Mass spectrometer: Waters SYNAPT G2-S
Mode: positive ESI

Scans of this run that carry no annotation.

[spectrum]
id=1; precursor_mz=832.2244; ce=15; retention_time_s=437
Peak               m/e                relative abundance
1                  147.0620           31
2                  221.0804           59
3                  266.9912           39
4                  281.0453           100
5                  282.0451           18
6                  341.0127           22
7                  355.0639           81
8                  356.0645           48
9                  429.0797           15
10                 832.2216           63

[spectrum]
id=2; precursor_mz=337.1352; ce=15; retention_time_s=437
Peak               m/e                relative abundance
1                  83.0832            9
2                  93.0680            8
3                  109.0645           7
4                  137.0592           14
5                  154.0838           100
6                  155.0858           17
7                  182.0789           23
8                  217.0804           13
9                  233.0461           6
10                 279.1353           6

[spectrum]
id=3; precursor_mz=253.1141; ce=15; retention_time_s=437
Peak               m/e                relative abundance
1                  68.0477            100
2                  103.0516           44
3                  105.0675           61
4                  135.0775           78
5                  136.0680           57
6                  152.0683           45
7                  180.1005           46
8                  204.0660           45
9                  209.0999           67
10                 236.0941           49

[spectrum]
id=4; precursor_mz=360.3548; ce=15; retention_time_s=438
Peak               m/e                relative abundance
1                  72.0096            2
2                  91.0527            18
3                  92.0567            5
4                  135.0785           2
5                  149.0938           2
6                  161.0596           2
7                  268.2951           53
8                  269.2999           11
9                  283.0997           2
10                 360.3553           100

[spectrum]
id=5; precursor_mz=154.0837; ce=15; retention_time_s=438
Peak               m/e                relative abundance
1                  65.0352            35
2                  81.0707            45
3                  92.0755            66
4                  109.0642           35
5                  121.0714           73
6                  139.0288           38
7                  154.0827           100

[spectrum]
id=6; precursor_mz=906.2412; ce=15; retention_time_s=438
Peak               m/e                relative abundance
1                  207.0298           34
2                  221.0813           55
3                  281.0463           60
4                  341.0136           57
5                  342.0133           31
6                  355.0565           39
7                  355.0638           100
8                  429.0800           82
9                  430.0841           39
10                 906.2396           59

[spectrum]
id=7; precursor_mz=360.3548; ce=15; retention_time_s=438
Peak               m/e                relative abundance
1                  91.0527            15
2                  92.0584            2
3                  101.0053           2
4                  109.0980           2
5                  135.0775           4
6                  181.0829           3
7                  268.2954           57
8                  269.2924           7
9                  289.1419           2
10                 360.3555           100

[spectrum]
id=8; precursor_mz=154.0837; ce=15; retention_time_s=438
Peak               m/e                relative abundance
1                  83.0868            77
2                  109.0646           64
3                  111.0535           100
4                  113.8452           67
5                  115.1025           64
6                  154.0827           44

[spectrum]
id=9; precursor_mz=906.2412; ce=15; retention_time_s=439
Peak               m/e                relative abundance
1                  207.0299           30
2                  221.0791           68
3                  281.0448           75
4                  341.0117           90
5                  355.0639           91
6                  356.0630           44
7                  357.0635           28
8                  429.0810           100
9                  430.0762           31
10                 906.2406           74

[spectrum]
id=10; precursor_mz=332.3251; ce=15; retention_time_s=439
Peak               m/e                relative abundance
1                  91.0529            23
2                  92.0561            2
3                  240.2639           48
4                  241.2669           8
5                  242.2722           2
6                  332.3250           100

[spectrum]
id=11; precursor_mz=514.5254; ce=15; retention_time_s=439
Peak               m/e                relative abundance
1                  226.2486           4
2                  240.2625           15
3                  359.8180           3
4                  364.9916           7
5                  383.1187           4
6                  422.4647           57
7                  423.4660           14
8                  483.1592           4
9                  487.6816           5
10                 514.5246           100

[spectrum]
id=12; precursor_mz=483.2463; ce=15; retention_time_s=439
Peak               m/e                relative abundance
1                  222.1287           42
2                  326.2234           54
3                  359.1555           47
4                  376.1790           47
5                  387.1457           44
6                  394.4285           80
7                  394.4365           100
8                  404.1695           71
9                  414.1527           52
10                 432.1704           94

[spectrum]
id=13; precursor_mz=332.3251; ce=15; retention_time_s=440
Peak               m/e                relative abundance
1                  91.0529            24
2                  92.0561            1
3                  240.2644           43
4                  241.2673           11
5                  242.2733           1
6                  332.3253           100

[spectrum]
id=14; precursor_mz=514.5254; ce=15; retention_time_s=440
Peak               m/e                relative abundance
1                  91.0542            4
2                  192.0632           3
3                  231.1499           3
4                  240.2644           17
5                  397.6989           3
6                  414.4101           3
7                  422.4622           35
8                  423.4665           16
9                  500.1453           3
10                 514.5235           100

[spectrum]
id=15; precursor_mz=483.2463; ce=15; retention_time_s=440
Peak               m/e                relative abundance
1                  91.0527            39
2                  198.2176           51
3                  212.2332           58
4                  394.4234           98
5                  394.4345           100
6                  397.1390           40
7                  414.1540           44
8                  432.1632           45
9                  442.2516           42
10                 449.1912           98

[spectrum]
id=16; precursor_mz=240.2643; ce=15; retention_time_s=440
Peak               m/e                relative abundance
1                  80.0694            41
2                  119.8743           47
3                  128.0548           39
4                  146.1598           39
5                  156.0320           43
6                  162.8058           53
7                  163.1624           36
8                  180.9918           36
9                  186.9860           40
10                 240.2625           100

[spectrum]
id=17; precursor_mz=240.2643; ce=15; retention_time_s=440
Peak               m/e                relative abundance
1                  98.9568            4
2                  148.1087           9
3                  150.9342           4
4                  156.0795           8
5                  194.0419           5
6                  204.1640           5
7                  224.1047           7
8                  240.2630           100

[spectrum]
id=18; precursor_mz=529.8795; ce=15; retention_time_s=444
Peak               m/e                relative abundance
1                  153.0593           61
2                  158.9036           47
3                  199.0762           49
4                  286.7018           51
5                  344.9037           68
6                  347.7788           78
7                  383.7108           65
8                  404.8351           46
9                  462.8660           72
10                 518.6329           100

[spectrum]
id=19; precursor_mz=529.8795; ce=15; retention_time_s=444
Peak               m/e                relative abundance
1                  153.0858           91
2                  190.9979           75
3                  272.0167           67
4                  300.1165           100
5                  380.1613           69
6                  438.4580           67
7                  462.1317           75
8                  465.5132           69
9                  485.6910           89
10                 520.1753           69

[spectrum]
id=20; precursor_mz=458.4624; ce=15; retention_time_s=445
Peak               m/e                relative abundance
1                  78.0381            10
2                  87.1123            12
3                  98.9307            8
4                  133.9864           9
5                  212.2298           14
6                  212.2356           13
7                  252.1265           9
8                  366.4036           77
9                  367.4098           11
10                 458.4611           100

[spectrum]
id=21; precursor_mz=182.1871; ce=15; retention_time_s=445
Peak               m/e                relative abundance
1                  80.0808            43
2                  83.0658            47
3                  98.9750            100
4                  182.1888           72

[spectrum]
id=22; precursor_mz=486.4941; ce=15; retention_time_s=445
Peak               m/e                relative abundance
1                  91.0528            5
2                  173.8299           14
3                  240.2656           6
4                  305.1080           4
5                  394.4332           28
6                  394.4448           6
7                  395.4313           8
8                  395.4420           10
9                  481.5416           7
10                 486.4938           100

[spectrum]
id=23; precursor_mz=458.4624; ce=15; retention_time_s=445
Peak               m/e                relative abundance
1                  91.0538            3
2                  175.0951           3
3                  177.1263           5
4                  198.2168           3
5                  212.2357           10
6                  301.3713           5
7                  366.4021           52
8                  367.4052           20
9                  419.1146           6
10                 458.4654           100

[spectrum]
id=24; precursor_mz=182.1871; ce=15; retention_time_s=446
Peak               m/e                relative abundance
1                  55.5529            78
2                  79.2673            36
3                  100.1124           100
4                  105.4147           27
5                  114.0271           27
6                  182.1873           44

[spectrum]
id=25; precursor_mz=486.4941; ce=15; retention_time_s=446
Peak               m/e                relative abundance
1                  134.1020           7
2                  165.0664           5
3                  184.0835           5
4                  212.2341           20
5                  213.2364           6
6                  240.2655           32
7                  394.4316           46
8                  395.4378           18
9                  400.9728           7
10                 486.4931           100

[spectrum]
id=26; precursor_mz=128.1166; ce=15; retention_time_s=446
Peak               m/e                relative abundance
1                  52.1559            100
2                  61.1692            41
3                  68.5879            41
4                  84.0799            60
5                  95.0610            62
6                  96.7640            51
7                  97.4538            51
8                  110.7510           54
9                  111.0900           65
10                 118.6998           89

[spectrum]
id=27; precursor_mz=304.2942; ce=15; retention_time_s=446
Peak               m/e                relative abundance
1                  91.0527            31
2                  92.0565            5
3                  112.0752           2
4                  120.0583           2
5                  166.0834           3
6                  201.0889           1
7                  212.2334           60
8                  213.2371           11
9                  292.8244           1
10                 304.2940           100

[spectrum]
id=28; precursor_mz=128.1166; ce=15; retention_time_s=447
Peak               m/e                relative abundance
1                  54.1364            63
2                  58.5549            33
3                  68.5817            69
4                  84.2343            37
5                  95.0596            100
6                  96.0691            67

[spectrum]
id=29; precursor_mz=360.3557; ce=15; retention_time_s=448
Peak               m/e                relative abundance
1                  50.0756            2
2                  91.0525            19
3                  191.0788           2
4                  211.8436           2
5                  245.1282           2
6                  258.8532           2
7                  268.2960           33
8                  269.2963           8
9                  354.1800           2
10                 360.3561           100

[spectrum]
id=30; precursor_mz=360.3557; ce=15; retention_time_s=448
Peak               m/e                relative abundance
1                  58.0647            1
2                  91.0532            13
3                  92.0545            1
4                  136.1102           1
5                  235.1364           2
6                  254.0997           3
7                  268.2965           39
8                  269.2957           7
9                  269.3023           5
10                 360.3550           100

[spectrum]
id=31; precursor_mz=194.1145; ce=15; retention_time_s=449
Peak               m/e                relative abundance
1                  106.0636           28
2                  107.0470           100
3                  108.0802           20
4                  111.0885           35
5                  135.0380           36
6                  135.0419           100
7                  137.0463           17
8                  143.9792           28
9                  186.2366           60
10                 194.1155           27

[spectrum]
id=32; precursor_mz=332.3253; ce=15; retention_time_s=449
Peak               m/e                relative abundance
1                  91.0530            17
2                  92.0550            1
3                  92.0581            1
4                  240.2646           45
5                  241.2688           7
6                  332.3258           100

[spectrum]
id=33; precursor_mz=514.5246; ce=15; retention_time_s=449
Peak               m/e                relative abundance
1                  87.9308            3
2                  91.0518            3
3                  226.2484           4
4                  240.2646           40
5                  241.2588           3
6                  282.8040           4
7                  357.6508           3
8                  422.4636           45
9                  423.4594           8
10                 514.5230           100

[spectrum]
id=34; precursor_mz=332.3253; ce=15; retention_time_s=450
Peak               m/e                relative abundance
1                  91.0530            18
2                  92.0566            1
3                  240.2643           42
4                  241.2667           7
5                  332.3252           100

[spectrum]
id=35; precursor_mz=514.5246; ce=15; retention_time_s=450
Peak               m/e                relative abundance
1                  218.8105           3
2                  240.2655           14
3                  268.2922           4
4                  332.1412           3
5                  348.1447           3
6                  422.4651           39
7                  423.4671           15
8                  424.4660           3
9                  464.5347           3
10                 514.5248           100

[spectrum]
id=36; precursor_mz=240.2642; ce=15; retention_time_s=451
Peak               m/e                relative abundance
1                  50.0602            10
2                  103.9514           19
3                  121.0762           10
4                  129.0680           8
5                  144.0779           8
6                  181.0535           21
7                  195.0782           11
8                  205.1306           22
9                  224.9636           17
10                 240.2646           100

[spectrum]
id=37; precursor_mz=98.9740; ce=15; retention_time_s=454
Peak               m/e                relative abundance
1                  52.0345            42
2                  54.0287            37
3                  55.0159            83
4                  62.0522            51
5                  63.9655            100
6                  67.0327            30
7                  76.1027            74
8                  85.9123            32
9                  92.0524            74

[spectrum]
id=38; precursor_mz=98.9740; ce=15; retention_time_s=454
Peak               m/e                relative abundance
1                  53.4746            65
2                  56.7317            23
3                  69.7227            31
4                  70.7916            24
5                  72.1237            24
6                  79.7303            100
7                  82.7293            34
8                  83.4358            19
9                  96.5420            29

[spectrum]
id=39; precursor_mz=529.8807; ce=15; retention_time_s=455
Peak               m/e                relative abundance
1                  58.0303            79
2                  98.9197            64
3                  135.0277           100
4                  250.7349           59
5                  315.3657           39
6                  403.7672           36
7                  424.6844           53
8                  502.7476           41
9                  512.8700           35
10                 514.0018           45

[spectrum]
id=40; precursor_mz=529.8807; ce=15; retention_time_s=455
Peak               m/e                relative abundance
1                  163.1176           68
2                  237.0495           55
3                  255.8581           54
4                  335.1225           100
5                  372.0662           75
6                  405.2750           68
7                  415.3068           100
8                  436.7263           91
9                  442.1998           77
10                 515.2061           55

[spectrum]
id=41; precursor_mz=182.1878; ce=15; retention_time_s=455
Peak               m/e                relative abundance
1                  61.0118            35
2                  81.0672            43
3                  106.0617           43
4                  107.0788           100
5                  111.0904           35
6                  134.1691           89
7                  145.8892           48
8                  158.9449           57
9                  174.0096           46
10                 179.9837           39

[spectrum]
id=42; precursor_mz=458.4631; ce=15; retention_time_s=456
Peak               m/e                relative abundance
1                  118.1267           10
2                  176.1020           8
3                  212.0684           6
4                  212.2341           31
5                  366.4019           66
6                  367.4041           14
7                  388.1355           7
8                  394.4835           5
9                  451.9287           9
10                 458.4624           100

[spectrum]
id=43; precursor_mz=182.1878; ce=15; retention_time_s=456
Peak               m/e                relative abundance
1                  54.9836            31
2                  74.9831            48
3                  83.0855            57
4                  96.0674            25
5                  106.0635           42
6                  137.0470           98
7                  140.0507           30
8                  155.0824           55
9                  163.9307           33
10                 182.1878           100

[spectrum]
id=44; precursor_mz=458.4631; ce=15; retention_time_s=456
Peak               m/e                relative abundance
1                  137.0874           7
2                  194.0759           6
3                  198.2166           11
4                  212.2329           28
5                  260.2028           11
6                  285.2896           9
7                  325.7164           6
8                  366.4008           11
9                  366.4090           12
10                 458.4627           100

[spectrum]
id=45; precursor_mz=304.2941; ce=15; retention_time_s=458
Peak               m/e                relative abundance
1                  58.0664            2
2                  91.0526            31
3                  92.0576            4
4                  197.8402           3
5                  212.2330           47
6                  213.2375           12
7                  213.2458           5
8                  248.1955           3
9                  298.8408           4
10                 304.2941           100

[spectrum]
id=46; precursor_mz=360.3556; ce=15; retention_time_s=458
Peak               m/e                relative abundance
1                  73.9778            4
2                  91.0530            26
3                  154.8625           2
4                  238.7965           3
5                  268.2958           43
6                  269.2975           11
7                  270.3109           3
8                  337.0179           2
9                  349.2798           3
10                 360.3556           100

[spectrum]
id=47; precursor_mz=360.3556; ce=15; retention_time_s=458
Peak               m/e                relative abundance
1                  58.0657            2
2                  91.0529            14
3                  92.0572            4
4                  117.0556           2
5                  163.0725           2
6                  268.2933           37
7                  268.3013           14
8                  269.2917           2
9                  269.2986           2
10                 360.3562           100

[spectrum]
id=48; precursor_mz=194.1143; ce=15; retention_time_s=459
Peak               m/e                relative abundance
1                  57.9179            31
2                  58.9047            50
3                  98.9763            28
4                  107.0465           62
5                  119.0716           33
6                  120.0778           39
7                  123.9867           27
8                  127.0830           31
9                  135.0421           100
10                 194.1144           28

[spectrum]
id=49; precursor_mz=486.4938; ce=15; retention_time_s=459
Peak               m/e                relative abundance
1                  215.1045           6
2                  247.1773           6
3                  288.1256           8
4                  351.1530           6
5                  362.9229           5
6                  394.4346           47
7                  395.4391           5
8                  424.1906           13
9                  428.1399           5
10                 486.4936           100

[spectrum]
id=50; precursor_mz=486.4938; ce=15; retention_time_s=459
Peak               m/e                relative abundance
1                  91.0542            5
2                  212.2327           4
3                  227.0263           4
4                  240.2629           11
5                  242.1111           5
6                  329.8286           5
7                  394.4334           33
8                  395.4378           10
9                  415.9207           10
10                 486.4915           100

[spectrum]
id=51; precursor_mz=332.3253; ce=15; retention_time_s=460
Peak               m/e                relative abundance
1                  91.0533            25
2                  92.0560            2
3                  240.2642           49
4                  241.2689           11
5                  332.3246           100

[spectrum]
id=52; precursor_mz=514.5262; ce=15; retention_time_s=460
Peak               m/e                relative abundance
1                  240.2638           20
2                  268.3002           7
3                  352.1679           4
4                  367.0995           4
5                  376.9847           3
6                  380.0335           6
7                  422.4626           56
8                  423.4659           8
9                  508.9574           4
10                 514.5258           100

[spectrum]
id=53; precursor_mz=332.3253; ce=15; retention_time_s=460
Peak               m/e                relative abundance
1                  91.0529            15
2                  92.0564            2
3                  240.2639           44
4                  241.2673           8
5                  332.3252           100

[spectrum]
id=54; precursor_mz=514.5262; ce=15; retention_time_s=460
Peak               m/e                relative abundance
1                  208.1611           4
2                  240.2611           10
3                  240.2677           7
4                  241.2663           6
5                  414.8253           4
6                  422.4558           8
7                  422.4648           33
8                  423.4633           4
9                  475.8614           5
10                 514.5244           100

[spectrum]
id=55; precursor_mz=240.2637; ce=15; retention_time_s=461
Peak               m/e                relative abundance
1                  71.0429            26
2                  84.1015            30
3                  115.9528           26
4                  164.9492           24
5                  180.0269           63
6                  180.1734           31
7                  194.1179           23
8                  200.1200           28
9                  233.2429           60
10                 240.2623           100

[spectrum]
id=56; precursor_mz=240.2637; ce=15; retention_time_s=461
Peak               m/e                relative abundance
1                  98.9719            34
2                  113.0125           20
3                  121.1012           19
4                  132.8219           21
5                  149.1064           18
6                  163.0767           23
7                  171.0754           16
8                  184.0390           33
9                  208.0252           16
10                 240.2633           100

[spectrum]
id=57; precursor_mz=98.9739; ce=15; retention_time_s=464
Peak               m/e                relative abundance
1                  50.9125            63
2                  50.9772            100
3                  52.9267            40
4                  53.8988            69
5                  66.0133            97
6                  81.0603            69
7                  87.0333            63

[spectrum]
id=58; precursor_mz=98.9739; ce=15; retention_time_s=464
Peak               m/e                relative abundance
1                  56.4413            30
2                  73.9515            100

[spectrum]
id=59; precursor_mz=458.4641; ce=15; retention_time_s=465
Peak               m/e                relative abundance
1                  212.2334           25
2                  244.8826           7
3                  308.0816           10
4                  319.1298           10
5                  322.2159           9
6                  366.3986           34
7                  366.4083           28
8                  367.4021           14
9                  436.2350           11
10                 458.4647           100

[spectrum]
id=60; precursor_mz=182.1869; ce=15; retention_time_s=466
Peak               m/e                relative abundance
1                  95.0610            85
2                  96.0628            49
3                  98.9637            96
4                  108.0656           74
5                  110.0985           49
6                  123.0877           74
7                  125.0182           55
8                  154.0872           100
9                  168.0430           68
10                 171.1418           96

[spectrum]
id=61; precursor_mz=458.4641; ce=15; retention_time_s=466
Peak               m/e                relative abundance
1                  91.0547            22
2                  167.1616           17
3                  198.2175           19
4                  199.2213           9
5                  212.2343           13
6                  248.1614           9
7                  250.1388           12
8                  366.4025           75
9                  367.4044           32
10                 458.4635           100

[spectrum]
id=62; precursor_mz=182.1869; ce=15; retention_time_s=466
Peak               m/e                relative abundance
1                  78.9577            51
2                  95.0547            33
3                  100.1113           40
4                  137.0580           60
5                  155.0818           100
6                  182.1859           32

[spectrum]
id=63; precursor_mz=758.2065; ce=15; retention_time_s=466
Peak               m/e                relative abundance
1                  147.0630           16
2                  207.0283           19
3                  221.0789           43
4                  281.0453           100
5                  282.0473           28
6                  299.0530           16
7                  326.9570           14
8                  341.0136           41
9                  415.0297           25
10                 758.2027           31

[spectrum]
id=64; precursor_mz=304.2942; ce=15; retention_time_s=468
Peak               m/e                relative abundance
1                  53.0214            5
2                  57.9953            5
3                  58.0635            4
4                  91.0530            27
5                  212.2336           72
6                  213.2388           5
7                  224.7625           5
8                  227.2710           4
9                  262.1486           4
10                 304.2936           100

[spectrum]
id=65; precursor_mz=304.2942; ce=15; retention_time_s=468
Peak               m/e                relative abundance
1                  69.0704            3
2                  86.0744            4
3                  91.0534            60
4                  92.0551            11
5                  136.1093           3
6                  166.0844           5
7                  211.0072           3
8                  212.2331           64
9                  213.2396           13
10                 304.2941           100

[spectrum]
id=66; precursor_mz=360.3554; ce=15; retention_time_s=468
Peak               m/e                relative abundance
1                  91.0528            12
2                  188.9950           2
3                  265.8457           4
4                  268.2943           48
5                  269.2963           8
6                  269.3028           3
7                  269.8556           2
8                  292.9227           2
9                  297.7604           5
10                 360.3550           100

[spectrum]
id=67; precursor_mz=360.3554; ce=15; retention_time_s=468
Peak               m/e                relative abundance
1                  58.0630            2
2                  91.0535            13
3                  92.0558            2
4                  263.2119           2
5                  268.2949           31
6                  269.2975           9
7                  291.1121           2
8                  298.8622           2
9                  319.9468           2
10                 360.3550           100

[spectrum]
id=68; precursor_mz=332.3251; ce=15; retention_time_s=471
Peak               m/e                relative abundance
1                  65.0374            1
2                  91.0530            19
3                  240.2641           56
4                  241.2683           11
5                  242.2783           1
6                  332.3241           100

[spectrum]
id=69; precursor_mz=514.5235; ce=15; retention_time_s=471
Peak               m/e                relative abundance
1                  240.2615           19
2                  240.2683           4
3                  273.0801           6
4                  420.1188           5
5                  422.4647           33
6                  422.4745           8
7                  422.9895           5
8                  423.4696           9
9                  497.9880           6
10                 514.5216           100

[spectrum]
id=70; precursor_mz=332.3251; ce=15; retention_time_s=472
Peak               m/e                relative abundance
1                  58.0632            1
2                  83.0868            1
3                  91.0529            18
4                  92.0558            1
5                  240.2644           43
6                  241.2659           7
7                  241.2706           3
8                  332.3251           100

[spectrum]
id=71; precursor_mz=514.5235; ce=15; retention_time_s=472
Peak               m/e                relative abundance
1                  226.2485           4
2                  240.2616           10
3                  240.2691           9
4                  241.2653           3
5                  347.1478           5
6                  414.1176           5
7                  422.4668           29
8                  423.4655           19
9                  479.1309           6
10                 514.5259           100

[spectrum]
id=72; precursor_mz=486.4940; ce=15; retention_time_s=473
Peak               m/e                relative abundance
1                  91.0549            16
2                  105.0712           14
3                  180.0841           23
4                  186.2145           15
5                  298.1021           15
6                  310.9292           20
7                  394.4321           71
8                  446.8023           16
9                  486.4899           100
10                 486.4992           76

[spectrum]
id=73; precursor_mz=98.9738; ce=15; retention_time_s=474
Peak               m/e                relative abundance
1                  53.0844            33
2                  55.0561            42
3                  64.0703            100
4                  68.0186            63
5                  69.0987            88
6                  70.9228            60
7                  73.9251            31
8                  74.0642            52
9                  93.9748            35

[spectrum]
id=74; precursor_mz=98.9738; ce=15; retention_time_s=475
Peak               m/e                relative abundance
1                  63.0431            31
2                  76.7322            100

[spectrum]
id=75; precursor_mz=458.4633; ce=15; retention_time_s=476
Peak               m/e                relative abundance
1                  76.0782            17
2                  172.2036           19
3                  173.1504           17
4                  174.0008           12
5                  212.2334           58
6                  231.0891           11
7                  346.9294           11
8                  366.4038           44
9                  367.4099           21
10                 458.4644           100

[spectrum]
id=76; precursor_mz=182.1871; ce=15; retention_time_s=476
Peak               m/e                relative abundance
1                  84.9429            59
2                  108.0803           59
3                  120.0681           93
4                  125.0718           44
5                  130.8784           83
6                  143.9170           100
7                  153.0660           49
8                  165.1030           49
9                  169.1958           47
10                 182.1835           64

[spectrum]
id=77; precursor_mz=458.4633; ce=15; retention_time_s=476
Peak               m/e                relative abundance
1                  130.0469           6
2                  206.0133           7
3                  212.2327           49
4                  278.9991           6
5                  366.4005           16
6                  366.4097           11
7                  367.4030           6
8                  368.4118           9
9                  456.3230           7
10                 458.4643           100

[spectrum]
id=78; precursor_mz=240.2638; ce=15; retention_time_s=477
Peak               m/e                relative abundance
1                  62.0187            26
2                  66.0306            32
3                  98.9741            40
4                  107.0489           28
5                  138.0931           55
6                  162.9969           37
7                  172.0837           32
8                  173.8493           48
9                  217.1835           41
10                 240.2670           100

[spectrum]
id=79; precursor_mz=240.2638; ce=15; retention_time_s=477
Peak               m/e                relative abundance
1                  54.9839            19
2                  79.0549            30
3                  83.0629            21
4                  98.9741            100
5                  163.0711           28
6                  179.0647           11
7                  183.0921           13
8                  221.1642           17
9                  224.1082           17
10                 240.2629           94

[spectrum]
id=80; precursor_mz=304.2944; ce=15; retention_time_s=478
Peak               m/e                relative abundance
1                  58.0651            3
2                  91.0530            27
3                  92.0544            3
4                  92.0583            3
5                  126.0911           2
6                  194.2338           3
7                  212.2336           66
8                  213.2379           3
9                  214.2399           4
10                 304.2943           100

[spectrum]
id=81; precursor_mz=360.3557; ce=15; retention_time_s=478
Peak               m/e                relative abundance
1                  91.0514            8
2                  134.9310           4
3                  174.1861           3
4                  214.1056           3
5                  268.2961           38
6                  269.2978           12
7                  279.2404           3
8                  300.6949           2
9                  338.3996           4
10                 360.3555           100

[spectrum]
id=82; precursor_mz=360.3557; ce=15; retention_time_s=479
Peak               m/e                relative abundance
1                  91.0524            15
2                  153.0890           2
3                  181.0849           2
4                  209.0961           2
5                  254.0965           2
6                  268.2956           44
7                  269.2949           4
8                  322.9796           2
9                  330.1122           3
10                 360.3564           100

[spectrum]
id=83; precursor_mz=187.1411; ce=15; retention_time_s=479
Peak               m/e                relative abundance
1                  75.9723            51
2                  95.9614            41
3                  111.0606           57
4                  112.0723           61
5                  121.8470           100
6                  144.0707           36
7                  145.0640           91
8                  148.0863           41
9                  164.9080           47
10                 171.1268           75

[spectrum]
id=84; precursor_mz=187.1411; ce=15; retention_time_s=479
Peak               m/e                relative abundance
1                  54.9172            100
2                  74.9778            77
3                  95.0686            38
4                  111.0916           36
5                  116.0620           31
6                  125.1054           98
7                  140.9657           41
8                  148.1124           60
9                  155.8229           53
10                 187.1415           51

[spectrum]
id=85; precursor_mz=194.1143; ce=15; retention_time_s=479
Peak               m/e                relative abundance
1                  57.9615            18
2                  74.9149            27
3                  107.0479           72
4                  108.0509           25
5                  131.9142           17
6                  132.0404           31
7                  135.0415           100
8                  135.0707           22
9                  148.0760           17
10                 194.1143           25

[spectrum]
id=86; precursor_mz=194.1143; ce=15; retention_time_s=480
Peak               m/e                relative abundance
1                  107.0484           62
2                  123.0909           16
3                  131.8363           5
4                  132.1101           6
5                  135.0424           100
6                  145.9562           15
7                  149.1041           5
8                  164.0634           7
9                  192.1043           7
10                 194.1160           17

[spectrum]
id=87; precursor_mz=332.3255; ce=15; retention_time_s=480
Peak               m/e                relative abundance
1                  91.0528            22
2                  91.1192            1
3                  240.2646           46
4                  241.2660           7
5                  241.2706           3
6                  332.3250           100

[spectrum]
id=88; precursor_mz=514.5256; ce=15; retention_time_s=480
Peak               m/e                relative abundance
1                  235.1273           6
2                  240.2635           21
3                  241.2635           5
4                  402.6526           5
5                  420.7089           5
6                  422.4560           12
7                  422.4639           40
8                  423.4676           21
9                  454.9523           5
10                 514.5263           100

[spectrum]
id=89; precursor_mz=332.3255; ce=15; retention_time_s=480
Peak               m/e                relative abundance
1                  58.0641            1
2                  91.0528            17
3                  92.0549            1
4                  240.2647           47
5                  241.2673           9
6                  242.2677           1
7                  332.3255           100

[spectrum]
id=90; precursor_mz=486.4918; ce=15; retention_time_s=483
Peak               m/e                relative abundance
1                  63.0105            13
2                  70.8783            12
3                  164.8329           10
4                  207.8492           9
5                  257.3149           9
6                  344.1349           11
7                  394.4316           30
8                  395.4385           12
9                  479.8312           9
10                 486.4939           100

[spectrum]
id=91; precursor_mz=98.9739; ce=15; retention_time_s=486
Peak               m/e                relative abundance
1                  51.3102            38
2                  53.4305            40
3                  57.6771            100
4                  63.5372            91
5                  67.3075            41
6                  68.7260            35
7                  70.7358            63
8                  79.6616            74
9                  85.3249            42
10                 86.4896            41

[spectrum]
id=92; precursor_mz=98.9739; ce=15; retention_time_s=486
Peak               m/e                relative abundance
1                  50.2744            55
2                  67.9267            100
3                  70.4655            35
4                  74.5941            31
5                  93.1897            51

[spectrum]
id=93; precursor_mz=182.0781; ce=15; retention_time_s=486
Peak               m/e                relative abundance
1                  98.9747            100
2                  103.9224           16
3                  133.0386           20
4                  138.9359           27
5                  142.1318           25
6                  154.0789           45
7                  158.0872           22
8                  165.0998           22
9                  166.8282           14
10                 168.1349           17

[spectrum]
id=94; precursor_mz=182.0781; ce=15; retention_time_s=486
Peak               m/e                relative abundance
1                  78.0417            13
2                  95.0836            8
3                  98.9740            100
4                  124.9985           17
5                  135.0896           18
6                  148.1096           21
7                  155.0832           10

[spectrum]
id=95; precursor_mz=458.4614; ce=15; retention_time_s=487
Peak               m/e                relative abundance
1                  91.0527            13
2                  212.2289           20
3                  212.2372           21
4                  213.2372           10
5                  263.1093           12
6                  270.0985           16
7                  329.0721           14
8                  347.7818           14
9                  366.4019           48
10                 458.4627           100

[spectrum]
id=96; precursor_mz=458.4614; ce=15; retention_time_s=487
Peak               m/e                relative abundance
1                  198.2182           12
2                  212.2321           15
3                  234.1103           10
4                  279.1306           9
5                  336.1218           13
6                  361.8250           8
7                  366.3987           46
8                  387.1518           9
9                  420.6537           11
10                 458.4592           100

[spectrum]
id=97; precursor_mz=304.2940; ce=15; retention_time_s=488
Peak               m/e                relative abundance
1                  91.0523            26
2                  126.0599           4
3                  134.0930           3
4                  146.1135           3
5                  156.9632           3
6                  212.2323           63
7                  213.2381           8
8                  224.9111           3
9                  245.1900           3
10                 304.2923           100

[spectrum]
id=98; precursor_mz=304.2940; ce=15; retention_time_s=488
Peak               m/e                relative abundance
1                  91.0538            22
2                  136.1087           4
3                  139.0706           2
4                  169.0970           3
5                  180.0967           3
6                  189.0876           3
7                  212.2330           40
8                  213.2372           4
9                  213.2415           8
10                 304.2930           100

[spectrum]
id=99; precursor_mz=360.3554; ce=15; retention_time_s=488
Peak               m/e                relative abundance
1                  91.0527            20
2                  109.0998           3
3                  148.9482           3
4                  165.0890           3
5                  268.2945           64
6                  269.2885           2
7                  269.2971           11
8                  321.8961           2
9                  324.2083           3
10                 360.3568           100

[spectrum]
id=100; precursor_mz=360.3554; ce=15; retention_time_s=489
Peak               m/e                relative abundance
1                  58.0646            2
2                  79.1091            2
3                  91.0526            19
4                  92.0585            3
5                  163.0724           2
6                  197.1634           3
7                  268.2935           40
8                  269.0193           2
9                  269.2977           5
10                 360.3553           100

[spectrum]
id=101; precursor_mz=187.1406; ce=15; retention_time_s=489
Peak               m/e                relative abundance
1                  92.1132            55
2                  104.9423           66
3                  107.0661           52
4                  116.9282           52
5                  117.0550           100
6                  133.9931           67
7                  169.1163           79
8                  170.0685           69
9                  172.0399           49
10                 187.1379           59

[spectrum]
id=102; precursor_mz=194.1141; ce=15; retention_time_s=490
Peak               m/e                relative abundance
1                  78.9829            23
2                  80.9276            14
3                  84.0417            19
4                  107.0468           100
5                  108.0493           34
6                  135.0402           91
7                  150.1006           22
8                  155.9746           23
9                  177.0615           17
10                 194.1118           23

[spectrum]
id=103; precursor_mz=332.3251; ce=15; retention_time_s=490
Peak               m/e                relative abundance
1                  91.0524            17
2                  92.0564            2
3                  240.2637           50
4                  241.2655           11
5                  241.2703           4
6                  242.2712           2
7                  332.3247           100

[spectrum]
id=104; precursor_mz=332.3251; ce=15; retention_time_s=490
Peak               m/e                relative abundance
1                  91.0528            21
2                  92.0554            3
3                  240.2641           57
4                  241.2677           10
5                  332.3258           100

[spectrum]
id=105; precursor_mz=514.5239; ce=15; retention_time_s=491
Peak               m/e                relative abundance
1                  112.1205           7
2                  156.8120           8
3                  240.2650           9
4                  312.9826           9
5                  415.9580           10
6                  422.4639           30
7                  423.4685           9
8                  430.8284           8
9                  511.2651           9
10                 514.5242           100

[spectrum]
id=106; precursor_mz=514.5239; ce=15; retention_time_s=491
Peak               m/e                relative abundance
1                  91.0515            12
2                  148.1155           9
3                  226.2490           6
4                  240.2594           7
5                  240.2670           6
6                  241.2701           7
7                  422.4641           77
8                  423.4658           23
9                  450.6803           9
10                 514.5232           100

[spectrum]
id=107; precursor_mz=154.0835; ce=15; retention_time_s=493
Peak               m/e                relative abundance
1                  76.9085            82
2                  80.0862            93
3                  83.0832            57
4                  107.9058           100
5                  110.1298           68

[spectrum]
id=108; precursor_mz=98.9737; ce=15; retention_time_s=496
Peak               m/e                relative abundance
1                  54.0640            42
2                  66.0201            33
3                  72.9034            67
4                  77.0038            43
5                  88.0312            39
6                  92.1026            100

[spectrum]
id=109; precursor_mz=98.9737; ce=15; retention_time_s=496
Peak               m/e                relative abundance
1                  56.0056            22
2                  72.2658            77
3                  73.5087            36
4                  91.0256            38
5                  93.2852            100

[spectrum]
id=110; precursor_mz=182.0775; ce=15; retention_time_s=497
Peak               m/e                relative abundance
1                  84.9922            14
2                  95.0597            24
3                  98.9749            100
4                  101.0043           19
5                  111.0892           32
6                  137.1026           33
7                  150.9286           32

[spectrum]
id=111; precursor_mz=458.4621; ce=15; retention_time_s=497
Peak               m/e                relative abundance
1                  56.9027            10
2                  212.2361           29
3                  248.1195           10
4                  250.7749           8
5                  366.4020           59
6                  367.4051           10
7                  375.1466           9
8                  409.1444           10
9                  446.3460           11
10                 458.4627           100

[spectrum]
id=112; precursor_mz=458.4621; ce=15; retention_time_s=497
Peak               m/e                relative abundance
1                  212.2319           50
2                  246.1233           9
3                  269.8804           11
4                  295.8871           9
5                  298.2041           9
6                  366.4015           80
7                  367.4078           20
8                  378.7122           9
9                  412.1675           12
10                 458.4631           100

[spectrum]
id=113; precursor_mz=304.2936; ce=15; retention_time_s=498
Peak               m/e                relative abundance
1                  55.9213            7
2                  91.0530            63
3                  92.0546            4
4                  154.0097           6
5                  202.7831           5
6                  212.2333           100
7                  213.2392           20
8                  242.2196           8
9                  299.7433           7
10                 304.2935           93

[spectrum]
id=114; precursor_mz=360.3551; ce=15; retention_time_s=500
Peak               m/e                relative abundance
1                  91.0531            16
2                  143.0844           3
3                  145.0406           3
4                  149.0955           2
5                  208.9038           3
6                  236.8980           3
7                  268.2965           37
8                  269.3001           9
9                  270.2988           3
10                 360.3550           100

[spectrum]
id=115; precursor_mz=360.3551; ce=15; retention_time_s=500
Peak               m/e                relative abundance
1                  79.0537            3
2                  91.0528            13
3                  91.0567            3
4                  92.0557            4
5                  163.0753           4
6                  198.1060           3
7                  268.2953           40
8                  269.2997           9
9                  302.8852           2
10                 360.3555           100

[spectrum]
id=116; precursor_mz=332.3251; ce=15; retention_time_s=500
Peak               m/e                relative abundance
1                  58.0652            1
2                  91.0532            15
3                  92.0569            3
4                  117.0188           1
5                  240.2645           42
6                  241.2671           8
7                  332.3248           100

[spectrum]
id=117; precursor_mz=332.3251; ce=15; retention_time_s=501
Peak               m/e                relative abundance
1                  91.0529            19
2                  92.0573            1
3                  240.2643           53
4                  241.2678           8
5                  332.3249           100

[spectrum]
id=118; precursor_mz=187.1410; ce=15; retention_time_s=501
Peak               m/e                relative abundance
1                  58.9222            31
2                  81.0681            42
3                  97.8942            100
4                  124.1098           32
5                  141.1371           41
6                  145.0379           49
7                  148.0821           61
8                  149.0241           83
9                  150.0364           27
10                 187.1407           23
